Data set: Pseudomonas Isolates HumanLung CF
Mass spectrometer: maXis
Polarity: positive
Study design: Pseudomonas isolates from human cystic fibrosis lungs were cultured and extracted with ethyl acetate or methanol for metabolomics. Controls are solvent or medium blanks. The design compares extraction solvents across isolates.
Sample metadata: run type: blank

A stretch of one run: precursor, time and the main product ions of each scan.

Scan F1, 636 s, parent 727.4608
121.0673  81, 135.0015  77, 173.8633  93, 175.1354  75, 192.0367  77, 209.0370  82, 226.9577  141, 231.1385  77, 262.2326  75, 264.2470  90, 270.9897  99, 289.2642  90, 311.1971  95, 311.2568  82, 312.1877  92, 315.0065  77, 391.1843  90, 411.0998  97, 458.3245  97, 466.9778  86, 469.9536  103, 501.5133  97, 504.2886  84, 554.8740  93, 578.9193  82, 595.0289  82, 640.9413  79, 649.4216  81, 663.4658  84, 685.4337  79, 686.4418  123, 704.4597  92, 714.8856  88, 723.5083  137, 725.1790  77, 727.4592  1000

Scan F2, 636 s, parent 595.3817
135.0095  107, 171.1429  91, 173.0804  100, 184.8834  109, 187.0704  98, 209.0428  134, 219.1648  107, 229.1163  91, 245.1163  109, 268.2988  136, 270.9713  91, 286.9508  123, 289.2405  139, 297.2060  98, 325.0185  93, 352.4143  116, 352.9038  91, 362.3176  114, 362.9314  100, 396.9231  100, 411.3823  155, 411.9394  107, 455.8912  107, 459.8976  107, 461.8881  95, 476.9670  100, 488.8772  98, 525.2933  220, 558.3571  118, 565.3511  127, 592.1693  118, 593.2200  111, 593.3971  268, 593.4305  166, 593.5690  114, 595.3812  1000

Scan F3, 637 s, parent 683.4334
106.9547  60, 142.0506  66, 173.0744  54, 175.1168  62, 199.0953  61, 226.9516  94, 232.9721  54, 263.1126  56, 270.9712  52, 273.1898  57, 295.2949  61, 339.1801  53, 343.9457  77, 391.2037  66, 406.4573  53, 407.9574  61, 408.9521  54, 445.1558  56, 464.8988  58, 481.8546  56, 499.9725  54, 508.0305  54, 515.2448  60, 515.8953  52, 555.2486  52, 563.3514  52, 565.5637  54, 567.1547  58, 599.3198  60, 607.3858  56, 615.3408  54, 632.3462  62, 649.4453  61, 665.1884  65, 681.3895  67, 683.4348  1000

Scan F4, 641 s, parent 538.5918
82.0954  89, 122.0976  172, 129.9883  64, 135.0026  67, 136.9561  70, 180.9252  79, 197.9769  69, 221.9631  77, 226.9560  92, 241.1143  69, 248.1911  90, 265.9639  166, 266.9643  79, 268.1523  65, 284.2955  85, 288.1452  67, 328.2044  60, 332.9482  80, 335.7702  65, 336.9854  80, 338.9716  62, 342.1477  70, 417.6571  69, 439.3985  65, 451.1541  64, 462.4271  75, 469.9363  70, 477.0236  69, 493.0743  65, 498.4969  74, 504.1055  64, 521.5784  69, 535.3141  90, 536.3163  152, 536.5768  1000, 538.5909  547

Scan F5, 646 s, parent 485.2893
129.9859  81, 136.0750  67, 158.9672  64, 166.1638  76, 199.1347  128, 270.9752  80, 271.0859  69, 283.1715  104, 289.9988  69, 291.2233  61, 319.1386  67, 323.2273  88, 341.2647  61, 352.9186  71, 359.1393  83, 369.2162  76, 381.3029  67, 389.8669  62, 393.3988  92, 411.2367  76, 424.4423  62, 431.4146  67, 441.2969  1000, 441.3565  64, 442.3020  585, 443.3070  182, 474.8096  83, 477.8537  112, 481.2724  88, 482.2666  95, 482.3726  57, 482.8248  61, 483.2614  135, 483.3699  154, 485.2895  386

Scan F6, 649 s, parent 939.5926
129.9850  40, 135.0026  85, 148.1210  40, 200.9556  45, 217.1020  42, 226.9508  86, 226.9771  50, 227.9516  41, 255.9397  46, 270.9715  42, 271.9845  45, 310.9902  48, 317.2069  45, 326.9225  40, 396.9019  46, 415.1724  49, 418.1942  43, 419.3627  49, 420.8862  47, 432.9454  42, 443.2482  40, 455.2968  49, 459.1429  40, 527.2923  48, 528.2934  42, 533.8276  53, 580.8264  47, 583.3754  39, 662.3996  44, 683.4531  40, 735.8864  41, 769.3776  40, 902.6051  40, 935.3677  50, 937.5718  68, 939.5916  1000

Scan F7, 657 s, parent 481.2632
128.9525  58, 134.9886  63, 149.0206  68, 150.0254  49, 162.1006  54, 163.0825  71, 187.0539  65, 197.0400  74, 217.0988  49, 217.1252  50, 226.9526  51, 248.1313  65, 273.0944  57, 276.1840  54, 288.0437  57, 298.1533  67, 326.6776  54, 386.1279  49, 393.1225  61, 398.4504  51, 423.2297  86, 440.2828  60, 441.2952  1000, 442.3012  312, 443.3064  53, 445.4119  56, 446.2857  63, 460.3625  51, 461.2964  51, 478.2915  50, 478.3452  64, 479.2384  56, 479.2868  54, 481.2599  552

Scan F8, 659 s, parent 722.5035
129.9872  838, 158.9672  385, 177.1157  369, 200.9602  485, 217.1106  431, 226.9550  308, 239.0918  369, 243.1577  408, 247.2043  600, 265.9672  354, 266.9643  300, 270.9850  346, 296.2018  392, 311.2989  308, 312.9721  338, 313.0566  300, 313.9902  423, 330.0416  469, 381.0855  323, 417.2627  331, 423.1808  385, 431.9315  385, 460.3627  369, 472.8867  300, 473.9777  438, 565.4788  354, 589.7358  362, 614.3544  338, 634.9309  308, 651.8983  362, 657.3721  400, 658.3710  346, 686.4417  469, 705.7276  308, 720.4929  377, 722.5076  1000

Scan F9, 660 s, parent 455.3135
175.0164  27, 177.1131  22, 185.8912  37, 189.0267  21, 216.1326  26, 231.0781  22, 262.1070  26, 275.1106  23, 289.0916  25, 289.1322  29, 290.3074  21, 291.7058  23, 308.9549  21, 315.1576  46, 317.9301  24, 329.1747  33, 343.1420  25, 371.1611  27, 372.3811  21, 372.7344  27, 388.1483  28, 413.2610  25, 415.2939  28, 429.1572  30, 441.3232  25, 452.2133  21, 452.3085  25, 453.2082  24, 453.2678  24, 453.2841  29, 453.3668  21, 455.3111  1000

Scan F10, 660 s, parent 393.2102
81.9602  38, 122.9265  51, 133.9827  41, 149.0207  83, 150.9604  40, 226.9590  45, 255.9237  36, 259.1070  43, 265.9737  45, 266.9578  35, 323.1779  29, 323.2021  60, 329.2397  34, 341.2465  45, 349.1834  44, 354.3668  37, 366.3699  42, 369.9317  42, 373.2378  36, 390.1791  43, 390.3562  43, 391.1519  68, 391.1903  65, 391.2354  47, 391.2709  46, 393.2117  1000

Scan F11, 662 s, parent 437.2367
117.0208  73, 123.0852  90, 135.0047  63, 150.0302  73, 184.8859  72, 193.0856  78, 197.9850  60, 227.1626  70, 244.9509  69, 253.1205  57, 286.1623  88, 329.2405  57, 371.1560  55, 371.4597  72, 378.9170  52, 427.0941  60, 434.2046  43, 434.2829  58, 435.2432  48, 435.3394  94, 437.2368  1000

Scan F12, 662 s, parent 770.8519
129.9915  291, 145.9614  291, 158.9620  284, 167.0754  270, 174.9482  284, 178.8488  270, 196.9924  277, 226.9513  1000, 233.1117  311, 243.9492  344, 295.9789  284, 314.2791  324, 362.9137  304, 421.9533  385, 430.9175  473, 432.9861  277, 441.3060  338, 479.0197  304, 495.1169  270, 498.8982  926, 537.4370  318, 566.8986  446, 585.2887  318, 606.5423  284, 623.2527  284, 659.3509  311, 666.5075  297, 687.8752  324, 703.6036  270, 704.8872  318, 763.8233  291, 766.5146  331, 767.5228  628, 768.0082  344, 768.6149  399, 769.1942  277

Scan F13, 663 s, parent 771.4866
135.0098  66, 141.8703  54, 156.9889  48, 158.9627  179, 178.9951  53, 195.1008  45, 196.9588  76, 221.1157  59, 226.9519  338, 240.8761  48, 247.2042  54, 248.2094  58, 274.8758  46, 283.1075  48, 307.8956  56, 317.9225  45, 320.8596  45, 430.9135  51, 499.8563  56, 524.3302  51, 526.8481  55, 535.3032  47, 553.8564  48, 554.8683  45, 566.8809  74, 566.9314  46, 566.9835  48, 588.4359  55, 634.8893  73, 741.5251  50, 750.5027  55, 767.5367  67, 769.4808  90, 769.6111  51, 769.9224  46, 771.4847  1000

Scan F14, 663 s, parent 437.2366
107.0472  66, 128.1515  67, 150.0277  67, 165.0138  54, 184.8939  69, 200.2028  66, 216.9256  52, 228.9262  57, 237.2552  73, 251.0607  55, 260.2480  52, 267.2305  61, 309.2971  64, 320.8560  118, 336.3678  78, 344.3846  67, 346.0112  69, 388.8535  67, 394.3658  55, 395.2079  58, 411.3049  54, 420.3811  52, 434.3670  66, 434.3968  142, 434.7597  75, 435.1954  57, 435.2373  87, 435.2839  73, 435.4030  57, 437.2349  1000

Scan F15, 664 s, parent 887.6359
129.9892  100, 135.0046  73, 177.1075  76, 226.9490  76, 270.9827  128, 277.1070  61, 282.2745  76, 292.9674  84, 333.0262  67, 346.2111  88, 357.9070  65, 359.2022  67, 370.3330  68, 379.9012  76, 396.2528  73, 454.1630  71, 455.3130  1000, 456.3130  354, 456.3899  106, 458.3322  76, 468.1860  73, 471.2433  68, 471.2865  67, 551.1626  70, 580.8635  79, 585.0959  74, 612.1066  67, 678.4568  78, 747.9050  64, 754.8478  78, 759.9951  62, 815.5060  62, 816.5128  74, 817.5237  62, 841.9045  67, 883.6707  76

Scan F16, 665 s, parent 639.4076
108.0769  78, 127.0435  58, 155.0331  60, 158.9595  53, 162.0422  55, 199.0924  64, 226.9496  95, 261.1379  64, 267.1395  64, 269.3097  53, 271.1478  53, 281.2760  51, 283.2616  50, 292.2425  53, 297.9023  53, 362.9270  55, 366.9604  55, 369.3114  58, 372.7108  50, 400.2711  53, 401.9328  64, 437.1883  54, 437.2816  66, 461.8917  60, 469.3276  53, 511.2748  61, 518.8094  58, 538.9415  50, 553.3229  74, 569.3134  96, 581.0939  60, 622.3737  50, 633.8075  56, 636.3697  66, 637.3926  90, 639.4058  1000

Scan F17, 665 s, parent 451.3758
108.0769  114, 123.8479  120, 128.1583  182, 158.9645  136, 164.1946  114, 225.1100  123, 239.2392  136, 249.1288  145, 272.9725  114, 274.0847  136, 310.1165  114, 312.9858  145, 315.1579  108, 329.1823  123, 349.3651  151, 354.7409  123, 380.9957  123, 381.2972  556, 382.3010  213, 384.3039  117, 385.9009  133, 393.2248  151, 395.3820  154, 413.2603  111, 433.2509  142, 436.1839  114, 448.1915  123, 448.2841  111, 448.3347  151, 449.1899  201, 449.2782  111, 449.3633  123, 451.3759  1000

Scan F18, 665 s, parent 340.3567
100.9666  68, 102.1039  89, 135.0031  240, 136.0725  82, 143.0316  62, 172.1619  75, 223.1263  103, 223.2749  73, 231.1049  73, 234.8799  68, 237.1602  98, 257.2523  64, 270.9764  53, 271.0790  66, 271.1274  91, 276.9415  62, 294.7718  78, 299.1711  73, 311.1440  78, 322.2368  71, 325.3265  76, 326.1789  204, 328.7339  80, 331.3074  91, 338.1180  71, 338.2461  85, 340.3568  1000

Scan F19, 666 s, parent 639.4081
128.0457  32, 139.0783  45, 180.9731  34, 184.0724  38, 197.9738  34, 214.9930  33, 218.9142  35, 219.1910  33, 223.0995  37, 226.9484  36, 235.2552  36, 246.1044  39, 265.9636  68, 266.0707  37, 270.9742  33, 283.2596  34, 294.9460  39, 351.7195  33, 362.9338  46, 380.9491  37, 391.2428  34, 415.9058  32, 421.3650  46, 441.2976  37, 473.2454  34, 477.2967  37, 504.2924  39, 553.3651  39, 569.3052  80, 570.3163  62, 571.7170  35, 591.3046  33, 636.6609  35, 637.3865  38, 637.5716  34, 639.4070  1000

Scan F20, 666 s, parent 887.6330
129.9867  63, 151.1044  57, 158.9645  66, 200.9468  58, 223.1322  56, 252.8705  52, 265.1822  52, 265.9717  70, 270.9794  104, 301.1288  67, 304.9804  56, 406.9465  54, 419.2887  53, 427.8527  56, 441.2934  62, 453.3089  78, 455.2736  139, 455.3127  1000, 456.3166  488, 457.3205  87, 459.2614  61, 479.2373  54, 502.8770  58, 560.8603  58, 565.2227  58, 618.1568  59, 621.1335  58, 687.9169  57, 692.7263  53, 717.9148  54, 755.8979  53, 815.5001  53, 883.4995  53, 883.5548  53, 883.7287  62, 887.6228  58

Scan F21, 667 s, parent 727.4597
125.1044  58, 174.9429  68, 200.0987  54, 200.9522  54, 213.1822  53, 226.9560  59, 229.1100  55, 269.2053  78, 283.0340  52, 328.2291  60, 349.1978  53, 349.2276  58, 369.0248  58, 370.1991  52, 395.2001  55, 401.9413  52, 479.2635  55, 482.2125  61, 482.9075  54, 503.8100  50, 548.3544  54, 591.2242  50, 605.9054  59, 641.3712  57, 657.3765  72, 671.2776  54, 685.4319  62, 686.4284  57, 704.4587  51, 706.5111  62, 706.8266  55, 724.5070  70, 725.3738  73, 725.4321  68, 725.6702  78, 727.4597  1000

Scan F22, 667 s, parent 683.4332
129.9889  76, 186.0836  46, 214.1274  46, 221.1483  44, 226.9532  54, 237.9883  46, 249.1508  60, 255.2363  54, 265.9636  51, 266.9704  52, 268.1584  43, 271.9774  56, 297.2845  47, 323.9256  50, 331.7386  49, 337.1383  44, 341.0256  56, 383.2165  54, 407.9582  52, 411.3494  51, 411.9105  51, 430.9102  47, 435.9430  46, 490.9243  63, 545.9436  47, 547.8467  46, 613.4219  51, 642.3819  58, 647.4144  54, 649.9431  71, 679.4824  62, 679.5747  66, 681.4077  63, 681.5103  72, 681.7936  53, 683.4326  1000

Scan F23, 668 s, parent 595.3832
112.0154  50, 155.0703  50, 158.9670  41, 197.9934  53, 199.0924  56, 200.1072  64, 216.1001  41, 230.1079  39, 243.1201  45, 257.9358  42, 297.1336  46, 311.2960  55, 325.0216  44, 363.2228  55, 381.3298  46, 383.1347  41, 393.1854  48, 451.4028  41, 453.1885  48, 456.3112  42, 469.2415  41, 481.2649  45, 483.2223  49, 497.0934  41, 497.2176  43, 509.2642  62, 521.3141  44, 525.2820  117, 526.3004  59, 527.1772  44, 527.3143  46, 562.8411  66, 592.5894  53, 593.3671  79, 593.4018  59, 595.3840  1000

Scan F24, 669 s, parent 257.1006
126.9225  70, 135.1134  67, 178.9313  53, 189.0866  64, 190.0427  71, 202.1812  84, 239.1469  64, 241.1140  60, 255.1187  100, 255.1517  56, 257.0998  1000

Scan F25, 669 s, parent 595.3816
130.1572  53, 155.0777  52, 191.0726  65, 221.9924  52, 226.9560  105, 258.7129  44, 265.9636  43, 286.0916  45, 291.2468  46, 311.2861  67, 325.0662  44, 330.3376  45, 336.9374  65, 350.0237  45, 367.2916  46, 372.8991  44, 391.9240  44, 430.9102  45, 460.9259  73, 479.4813  58, 481.2649  44, 509.3001  43, 511.2913  51, 525.2903  98, 526.2940  51, 526.3506  51, 528.3016  48, 547.2852  53, 563.3558  45, 590.9824  43, 592.3794  46, 592.5022  43, 593.1659  53, 593.3546  47, 593.3871  57, 595.3815  1000

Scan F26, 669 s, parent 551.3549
122.1049  54, 128.9547  49, 135.0001  56, 151.1485  56, 173.0821  61, 199.0985  57, 226.9569  77, 243.1232  131, 265.9677  52, 281.9338  59, 283.2784  52, 287.1426  52, 294.9324  83, 297.3320  47, 347.1299  56, 349.1867  59, 363.1735  62, 382.1851  58, 385.2017  67, 419.1543  56, 423.4915  85, 444.2911  54, 455.6612  48, 468.9183  51, 481.2597  110, 482.2661  125, 492.5532  48, 503.2434  49, 519.3444  61, 538.1890  58, 547.1484  61, 548.3078  52, 548.3684  49, 549.3501  62, 549.5525  48, 551.3557  1000

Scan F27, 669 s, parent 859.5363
55.0574  79, 81.0853  82, 134.0193  81, 135.0047  73, 184.8859  130, 185.9778  84, 226.9493  159, 226.9805  86, 244.9727  77, 251.0230  88, 320.8669  108, 325.1651  84, 353.2847  81, 401.9289  86, 421.9206  77, 427.2750  71, 442.2961  231, 455.3095  90, 474.9133  90, 505.4235  75, 564.8627  77, 567.8843  77, 583.8864  84, 586.8107  82, 586.9409  84, 650.8464  73, 725.8158  88, 726.8453  75, 772.8516  81, 808.5386  79, 828.9253  82, 855.6060  148, 856.1666  97, 856.5773  156, 857.6384  104, 859.5369  1000

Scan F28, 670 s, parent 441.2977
148.0482  32, 201.9184  27, 231.0900  32, 236.9920  26, 265.9682  33, 273.0550  26, 290.9110  27, 299.0816  27, 307.9902  28, 311.0917  29, 311.2988  33, 313.1832  38, 315.1617  27, 322.1550  34, 330.3994  43, 355.9865  34, 371.1647  32, 375.0656  26, 399.2531  29, 399.8377  30, 407.3604  27, 413.9198  28, 414.1227  30, 414.8235  31, 436.9243  36, 437.2394  26, 438.2451  70, 438.3395  31, 439.2314  52, 439.2874  69, 439.3411  50, 441.2980  1000

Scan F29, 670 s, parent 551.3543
115.9686  72, 122.1028  81, 156.9816  60, 172.0837  58, 185.0781  67, 186.0810  76, 209.0369  72, 229.1041  66, 233.1756  69, 239.9631  93, 243.9462  69, 287.1442  142, 291.7022  93, 298.3379  83, 303.1453  119, 336.1821  86, 342.3057  69, 346.9152  61, 379.2000  57, 415.8088  67, 442.3141  60, 462.8205  60, 464.0455  75, 465.2435  57, 481.2637  122, 482.2516  60, 483.2577  64, 494.8074  61, 503.2384  57, 507.2861  67, 536.4553  57, 548.3921  67, 548.5039  63, 549.2544  60, 549.3329  170, 551.3558  1000

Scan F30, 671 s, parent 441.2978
98.9239  26, 101.0227  32, 137.0935  33, 160.0730  26, 173.0980  32, 190.1335  35, 226.9460  27, 227.2019  28, 228.0604  29, 235.1182  28, 256.2740  38, 283.1750  28, 291.9743  24, 304.9726  28, 325.2804  25, 355.7352  30, 366.8575  26, 367.2425  31, 367.9940  29, 377.2037  32, 377.7023  33, 381.0937  42, 393.1978  28, 401.2835  26, 415.7522  30, 421.6760  41, 422.4404  25, 426.3918  28, 435.1629  26, 437.8691  28, 438.2408  71, 439.1816  26, 439.2382  64, 439.3178  47, 439.3444  38, 441.2981  1000

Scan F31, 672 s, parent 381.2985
106.9548  59, 107.9654  63, 145.0137  59, 150.0085  67, 175.0511  63, 177.0151  78, 179.0514  79, 187.0610  102, 190.0758  59, 203.0860  114, 204.0900  67, 216.0712  75, 217.1046  116, 231.1274  83, 242.1009  68, 245.0851  81, 245.1285  65, 257.9585  67, 265.1761  63, 271.1515  83, 273.1587  62, 275.0347  95, 275.1799  70, 296.1197  63, 307.7984  62, 312.2299  63, 315.0171  75, 315.2138  322, 342.2225  1000, 343.2295  163, 344.2163  89, 367.2768  92, 378.3321  152, 379.1833  78, 379.3365  60, 381.2934  186

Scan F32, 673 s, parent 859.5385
226.9497  231, 237.9673  90, 240.9600  85, 247.2111  104, 265.9673  100, 270.9767  119, 304.9741  85, 309.9841  92, 359.0869  88, 391.1294  92, 424.3510  173, 425.3614  98, 427.2841  96, 438.1900  88, 441.3058  98, 441.3444  83, 442.3092  144, 443.3070  83, 450.9979  94, 453.3118  90, 456.3282  83, 545.3823  83, 552.0284  102, 591.3996  110, 599.4980  83, 627.9069  85, 654.9323  94, 707.4734  88, 727.9307  88, 794.8842  90, 841.9238  108, 855.7983  104, 856.5965  112, 857.1672  142, 857.6295  142, 859.5407  1000

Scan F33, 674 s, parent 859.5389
64.9131  75, 129.9872  75, 158.9643  88, 177.0655  94, 189.0103  83, 200.8512  83, 226.9493  79, 242.9282  71, 251.0486  75, 270.9702  90, 274.9456  115, 305.8641  96, 315.0065  79, 315.0524  83, 316.2083  118, 317.0120  100, 363.9062  105, 408.6669  73, 419.2486  79, 423.3431  124, 424.3647  81, 441.2912  81, 442.3068  128, 447.9242  88, 451.1414  71, 455.3181  71, 475.1828  85, 476.1853  94, 650.9031  71, 652.9250  90, 689.3224  83, 792.6360  73, 855.5801  83, 856.7941  73, 857.6346  81, 859.5406  1000

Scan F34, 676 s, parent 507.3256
88.9949  53, 147.0236  57, 158.9633  53, 169.0462  57, 171.0674  52, 188.1032  53, 199.1700  52, 226.9517  65, 227.2228  57, 232.1348  71, 240.2374  57, 252.8739  74, 259.1165  53, 260.9486  51, 265.9617  55, 271.0827  63, 412.2543  52, 414.3780  52, 423.1604  63, 425.1721  52, 435.3123  51, 437.2332  237, 438.1564  61, 438.2386  152, 441.2972  61, 464.4530  52, 469.3290  135, 469.3714  106, 470.3326  64, 492.4753  57, 498.8745  53, 504.3000  78, 504.8362  117, 505.2273  69, 505.4268  68, 507.3271  1000

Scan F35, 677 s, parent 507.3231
121.0695  54, 129.0950  48, 135.0789  52, 155.0743  57, 222.8355  50, 226.2150  50, 227.9523  54, 265.9622  49, 269.2253  69, 302.0000  54, 304.9844  49, 325.0580  65, 326.9008  51, 337.1534  58, 368.9336  59, 379.0376  49, 382.1973  57, 384.7143  60, 401.9415  54, 422.2238  50, 437.2273  84, 439.2567  56, 440.9932  49, 441.3009  129, 444.2960  63, 466.4750  52, 469.3325  109, 470.3257  69, 504.3177  86, 504.7804  51, 504.8385  52, 505.1201  49, 505.3250  85, 505.3834  54, 505.4231  62, 507.3250  1000

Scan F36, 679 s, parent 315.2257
86.0263  57, 103.0748  66, 104.1076  57, 157.0314  49, 186.1299  62, 205.9359  65, 216.1179  56, 245.0601  70, 255.1571  57, 256.8666  54, 269.1402  68, 269.1925  58, 297.1853  58, 301.2016  60, 311.8713  49, 313.2170  96, 313.3326  75, 315.2261  1000

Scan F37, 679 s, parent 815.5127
89.9944  79, 131.0122  70, 135.0025  73, 149.0158  70, 158.9672  61, 177.0839  61, 180.9921  78, 184.1779  87, 226.9486  79, 230.1775  64, 243.1235  90, 255.8440  78, 270.9794  154, 272.9334  59, 275.1501  76, 294.9976  73, 336.9272  61, 339.0960  68, 395.3587  62, 401.9453  65, 433.9309  62, 437.2364  67, 455.3076  64, 472.9213  62, 474.9373  132, 502.9534  79, 545.8884  68, 547.8984  62, 548.1271  82, 596.9133  79, 613.5506  73, 677.9707  85, 748.2247  68, 751.2015  68, 813.4519  75, 815.5073  1000

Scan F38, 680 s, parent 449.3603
145.9038  31, 152.9075  42, 191.9345  33, 200.8510  42, 204.9890  35, 218.2671  32, 226.9456  27, 242.9218  34, 243.9396  35, 246.1170  33, 290.1885  33, 293.9936  29, 314.9991  32, 365.1253  36, 369.2199  37, 379.2154  35, 381.2960  107, 387.1607  29, 389.3170  28, 393.1927  34, 403.2785  29, 444.3962  35, 446.2563  33, 446.3235  37, 446.3698  31, 447.1562  44, 447.1868  31, 447.2298  71, 447.2728  52, 447.3775  35, 447.4171  34, 449.3623  1000

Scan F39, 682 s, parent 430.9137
110.0968  73, 111.1243  73, 127.1489  55, 133.0835  59, 158.9635  130, 188.0974  76, 219.1350  71, 221.1483  70, 225.0000  60, 226.9518  1000, 227.9611  59, 253.8744  65, 259.1144  60, 265.9603  74, 275.1662  70, 286.1353  57, 294.9391  63, 294.9904  60, 298.0190  73, 306.1246  57, 329.1308  67, 357.3802  70, 372.3498  62, 384.9712  59, 389.1596  68, 389.3363  63, 391.1049  74, 397.7394  65, 403.1863  76, 415.2610  103, 421.7979  55, 424.5074  55, 427.2667  73, 428.1761  68, 429.1727  113, 429.3190  461

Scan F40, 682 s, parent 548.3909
138.1249  225, 143.0292  289, 155.0281  306, 158.1302  266, 164.0824  283, 230.9325  237, 235.1270  347, 247.2032  330, 250.2197  237, 279.0015  289, 292.2663  254, 298.3523  237, 327.1845  272, 331.1771  312, 341.1210  272, 346.8482  237, 349.1880  243, 381.0461  266, 383.2982  254, 389.3481  335, 415.2040  277, 441.2849  364, 446.9707  231, 479.2734  249, 481.1906  272, 481.2594  815, 482.2789  295, 502.2747  341, 529.3714  543, 542.7358  249, 545.3201  231, 545.3592  387, 545.4066  237, 546.3935  301, 546.4616  324, 548.3876  1000
